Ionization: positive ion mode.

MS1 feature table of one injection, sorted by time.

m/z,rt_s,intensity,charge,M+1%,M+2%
551.313,480,1.8e1,-,-,-
130.008,480,7.1e0,-,-,-
300.251,480,4.1e0,-,-,-
236.935,481,7.1e0,-,-,-
124.958,481,4.1e0,-,-,-
532.298,481,1.5e1,-,-,-
127.035,481,6.1e0,-,-,-
605.312,481,4.1e0,-,-,-
302.258,482,1.6e1,-,-,-
187.955,482,5.1e0,-,-,-
540.260,482,4.1e0,-,-,-
154.991,483,1.9e1,-,-,-
485.284,483,1.0e1,-,-,-
112.515,483,6.9e0,-,-,-
139.982,483,2.1e1,-,-,-
299.245,483,1.5e1,-,-,-
145.929,483,1.2e1,-,-,-
115.967,484,1.6e1,-,-,-
158.005,484,1.7e1,-,-,-
156.972,484,1.4e1,-,-,-
236.943,485,1.0e1,-,-,-
111.522,486,1.6e1,-,-,-
112.957,486,1.5e1,-,-,-
100.009,486,5.1e0,-,-,-
303.890,487,1.1e1,-,-,-
140.962,487,4.1e0,-,-,-
145.934,488,1.4e1,-,-,-
112.513,488,9.1e0,-,-,-
117.962,488,7.1e0,-,-,-
144.984,488,6.5e0,-,-,-
182.982,488,1.6e1,-,-,-
140.994,488,9.9e0,-,-,-
549.308,489,1.4e1,-,-,-
110.019,490,3.0e1,-,-,-
159.968,490,2.0e1,-,-,-
204.979,490,7.1e0,-,-,-
243.882,490,6.1e0,-,-,-
111.521,491,1.4e1,-,-,-
149.961,493,9.1e0,-,-,-
165.986,493,7.1e0,-,-,-
